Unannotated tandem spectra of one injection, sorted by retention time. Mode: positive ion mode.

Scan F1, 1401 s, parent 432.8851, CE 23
270.077=8774
225.190=8184
204.256=9619
72.089=10000

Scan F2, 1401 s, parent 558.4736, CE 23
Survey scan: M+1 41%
335.163=8682
247.914=9160
162.978=8442
71.950=10000

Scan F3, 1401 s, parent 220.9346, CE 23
218.216=1497
103.942=1449
90.977=10000

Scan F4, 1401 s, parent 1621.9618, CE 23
1621.958=10000
531.597=2288
341.925=1871
328.809=1517
173.302=1622

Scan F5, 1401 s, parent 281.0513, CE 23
281.052=10000
234.082=5479
231.032=4377
217.181=5156
124.025=5659
98.935=4849
59.077=4338
57.911=4580

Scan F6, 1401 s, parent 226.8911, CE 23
226.891=10000
115.860=6800
73.901=7258

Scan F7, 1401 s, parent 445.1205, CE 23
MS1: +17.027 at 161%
442.151=4141
359.030=10000
155.986=3389
124.946=3557
103.999=3228
98.914=3828
80.001=4023
79.934=3464

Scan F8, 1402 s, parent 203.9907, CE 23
203.991=10000
177.120=1614
141.929=1641
88.978=1674

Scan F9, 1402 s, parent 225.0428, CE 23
225.043=10000
112.880=2382
94.053=2125

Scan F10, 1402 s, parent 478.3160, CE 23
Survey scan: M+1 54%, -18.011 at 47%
403.731=10000
380.668=7432
344.936=7666
174.951=7886
158.065=7998
76.098=8745

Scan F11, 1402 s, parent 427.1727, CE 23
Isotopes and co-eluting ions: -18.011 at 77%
427.173=10000
330.732=1600
304.974=1981
270.144=1812
239.228=1602
59.057=1974

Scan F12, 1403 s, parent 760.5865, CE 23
505.106=5122
431.086=4246
430.089=3264
417.035=3640
415.037=2791
355.070=4424
301.059=3757
300.062=3359
299.062=10000
184.073=4236

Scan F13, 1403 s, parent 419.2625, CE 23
415.716=4360
350.892=10000
144.072=4221
54.022=4390

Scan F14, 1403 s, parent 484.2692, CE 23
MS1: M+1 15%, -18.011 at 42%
484.273=3064
332.327=1635
203.085=10000
188.000=1923
105.966=1942
85.994=1626
70.925=1526

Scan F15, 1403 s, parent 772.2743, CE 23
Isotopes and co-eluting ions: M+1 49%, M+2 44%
198.077=6367
168.898=7139
114.925=9282
92.010=6494
88.978=10000

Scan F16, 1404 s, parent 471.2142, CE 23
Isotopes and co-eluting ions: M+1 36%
471.214=10000
295.132=2632
272.747=2771
249.242=2375
114.144=2847

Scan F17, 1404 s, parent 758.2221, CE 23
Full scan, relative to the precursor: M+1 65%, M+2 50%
503.107=4880
429.089=4612
415.037=3748
359.028=3281
355.070=4399
299.062=10000
281.051=3025
239.095=2344
225.043=1334
221.085=1240

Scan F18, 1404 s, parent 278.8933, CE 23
196.385=7135
141.763=7500
111.778=6689
80.948=10000
76.437=7367
53.687=7788
51.741=7353

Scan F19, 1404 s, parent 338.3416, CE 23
338.342=10000
320.783=2822
208.110=2927
184.215=2712
162.853=3098
87.937=3362

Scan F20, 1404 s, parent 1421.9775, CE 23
1421.975=10000
1134.087=1429
843.089=1182
310.816=1250

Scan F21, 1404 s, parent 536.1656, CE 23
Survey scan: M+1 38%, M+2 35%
503.107=3335
460.496=2401
452.949=2206
415.038=3154
359.030=2478
299.062=10000
281.052=2512
237.743=2500
167.056=2496
81.983=2472

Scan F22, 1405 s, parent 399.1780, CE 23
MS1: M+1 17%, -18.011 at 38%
399.178=10000
370.883=230
127.387=217
124.458=257
86.513=222
84.138=219
73.728=220
68.794=244
67.244=219
54.404=247

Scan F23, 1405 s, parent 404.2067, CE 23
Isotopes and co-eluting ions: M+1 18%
307.191=9082
277.954=9053
267.939=9082
183.043=9116
169.933=8594
83.897=8960
67.935=10000

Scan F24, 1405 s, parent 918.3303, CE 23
851.067=9385
559.446=8569
392.405=8306
339.696=8862
252.236=10000
215.972=9229
154.822=8550
145.051=8389

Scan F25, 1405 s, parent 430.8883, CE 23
363.012=2822
361.027=10000
152.191=2710

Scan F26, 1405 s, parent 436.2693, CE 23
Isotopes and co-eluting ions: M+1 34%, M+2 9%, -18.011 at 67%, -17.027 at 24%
263.266=9219
246.860=8169
143.403=9111
134.722=9067
72.627=10000
61.768=8188
59.331=8438
51.053=8296

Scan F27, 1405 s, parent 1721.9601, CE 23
1721.948=10000
1362.570=2593
1337.784=2456
1236.341=2164
714.671=2642
461.849=2168
251.543=2891
221.136=2328
202.066=3088
201.465=2194

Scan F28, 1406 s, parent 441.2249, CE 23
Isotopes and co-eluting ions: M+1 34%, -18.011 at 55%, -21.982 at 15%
441.224=10000
356.907=367
352.427=430
272.200=406
166.159=412
76.101=406
69.890=431

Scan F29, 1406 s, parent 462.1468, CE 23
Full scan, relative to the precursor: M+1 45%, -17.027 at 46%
206.699=10000
154.643=9292
152.240=8442
81.108=8936
73.798=8623
64.255=7417

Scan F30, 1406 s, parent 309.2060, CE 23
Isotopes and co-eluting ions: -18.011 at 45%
221.158=6147
205.023=5435
202.066=10000
160.822=5151
128.911=6294
85.900=4983

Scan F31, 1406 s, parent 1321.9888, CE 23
1321.980=10000
1144.831=2051
533.711=1917
428.181=1965
404.164=1910
262.830=1788
160.116=1746

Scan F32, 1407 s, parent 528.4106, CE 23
427.141=9570
409.141=8550
318.240=8184
261.117=8950
198.038=9180
134.053=8271
101.878=10000
89.060=8892
83.942=8340
64.991=8716

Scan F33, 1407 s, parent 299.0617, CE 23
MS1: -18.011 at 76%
299.062=10000
278.019=3140
200.048=3321
158.971=3080
150.192=3154
132.042=3173
86.023=3349

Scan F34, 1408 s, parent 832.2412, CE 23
574.185=888
503.108=1008
429.088=1355
415.038=1191
359.027=948
355.070=10000
299.062=2815
281.053=1343
239.095=2209
221.085=759

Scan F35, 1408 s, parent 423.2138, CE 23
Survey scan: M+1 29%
423.214=10000
379.333=735
376.117=736
371.128=792
349.755=685
302.964=725
290.226=815
288.269=819
280.148=764
134.945=862

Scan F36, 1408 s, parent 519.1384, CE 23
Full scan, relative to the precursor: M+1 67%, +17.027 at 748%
441.901=3967
414.154=3364
407.148=3613
405.017=3892
318.946=4314
299.061=10000
220.779=4131
183.128=3782
172.898=3943
142.066=3821

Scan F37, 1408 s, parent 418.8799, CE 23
350.891=10000
343.063=8213
252.294=8223
244.127=8525
224.803=8623
220.098=9165
146.818=9648
97.078=9141
93.079=8774

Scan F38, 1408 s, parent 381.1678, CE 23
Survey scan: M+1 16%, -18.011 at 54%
381.167=10000
346.053=627
272.592=586
175.841=562
88.143=562
66.815=591
65.697=624
63.865=523
60.375=703
52.222=621

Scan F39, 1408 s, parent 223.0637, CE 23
223.063=10000
190.899=1002
129.964=1290
69.024=1081
56.009=991

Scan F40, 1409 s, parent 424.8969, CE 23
356.849=10000
149.139=5713
129.981=6115

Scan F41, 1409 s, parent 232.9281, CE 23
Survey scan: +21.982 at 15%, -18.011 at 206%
232.928=10000
229.130=7691
193.041=7172
164.089=7046
115.964=7416
86.120=6871
59.890=6517
54.973=6959

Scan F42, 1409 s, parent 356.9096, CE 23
182.971=6831
91.057=10000
88.969=7931

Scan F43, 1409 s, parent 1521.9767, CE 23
1521.970=10000
1464.317=1177
1413.476=1172
1197.533=950
430.366=1066
391.641=989
284.172=1008
277.782=945
203.085=3042
156.309=1092

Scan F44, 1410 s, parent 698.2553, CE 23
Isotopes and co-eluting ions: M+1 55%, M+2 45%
550.702=3145
500.591=4009
477.808=3279
369.122=10000
299.062=3569
295.103=9014
239.095=7246
221.085=5840
89.961=3208
73.958=3162

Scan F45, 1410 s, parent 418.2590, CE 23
413.190=4485
282.906=10000
232.807=4641
220.934=4634
88.978=4434
51.901=4883

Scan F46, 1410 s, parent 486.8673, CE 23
425.176=9756
241.917=10000
198.860=9531
141.020=9746
112.010=8433
85.935=9702
56.007=9927

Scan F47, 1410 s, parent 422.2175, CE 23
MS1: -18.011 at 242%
237.151=6021
202.090=10000
183.159=6250
81.900=6421
54.918=5269

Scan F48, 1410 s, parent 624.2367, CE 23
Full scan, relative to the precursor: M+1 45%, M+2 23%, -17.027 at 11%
474.038=6855
295.105=9062
239.095=9990
233.935=7031
230.810=8306
221.085=10000
176.064=8354
170.965=7915
91.983=7051

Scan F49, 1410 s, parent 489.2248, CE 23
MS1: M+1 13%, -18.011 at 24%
489.224=10000
452.842=612
188.155=581
142.898=616
114.911=563

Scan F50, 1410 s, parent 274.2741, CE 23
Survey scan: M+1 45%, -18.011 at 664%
274.274=10000
239.108=839
216.194=821
214.917=997
149.138=745
53.051=677

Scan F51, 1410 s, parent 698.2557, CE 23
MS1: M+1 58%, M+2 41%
551.890=8052
389.706=10000
374.076=7671
321.696=8066
275.723=8931
202.067=9761
121.146=8647

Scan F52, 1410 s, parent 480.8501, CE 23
421.375=7373
313.297=7607
282.907=7988
257.919=6797
178.030=7964
158.818=7480
57.949=10000

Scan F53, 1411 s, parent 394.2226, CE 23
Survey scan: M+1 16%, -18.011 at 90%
364.825=10000
200.209=8820
80.995=9657
74.020=7336

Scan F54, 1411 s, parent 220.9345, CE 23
181.119=1629
90.977=10000

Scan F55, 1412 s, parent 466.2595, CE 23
247.790=10000
237.112=9302
226.097=8828
112.066=9683

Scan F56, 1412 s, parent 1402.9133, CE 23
1186.409=9233
946.604=8892
774.538=9756
488.782=9180
436.893=9458
286.862=10000

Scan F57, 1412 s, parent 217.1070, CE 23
217.107=10000
155.070=1628
81.117=1051
69.029=1137
66.079=1377
64.974=1076
53.046=1224

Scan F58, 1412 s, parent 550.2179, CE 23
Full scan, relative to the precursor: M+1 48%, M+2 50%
477.728=8657
418.873=8555
405.026=9180
338.243=8408
321.715=10000
125.980=9580
107.038=7671
103.062=8193
99.898=8828

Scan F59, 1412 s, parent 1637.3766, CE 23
1447.730=9146
895.272=10000
715.350=8477
676.644=9263
676.560=8442
619.864=9209
619.208=9312
320.832=9038
272.627=8613

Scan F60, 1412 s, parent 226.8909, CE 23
125.911=10000
114.138=9950

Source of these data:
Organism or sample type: Homo sapiens
MS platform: Thermo Orbitrap Exploris 240
Time: 48 hours post infection
Material: cultured fibroblast cells
Strain: HFF-hTERT fibroblasts
Treatment: mock infection
Sample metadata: infection status: Uninfected; chromatography: Reversed phase; Phenomenex Kinetex C18 (100 x 2.1mm,2.6um)
Dataset: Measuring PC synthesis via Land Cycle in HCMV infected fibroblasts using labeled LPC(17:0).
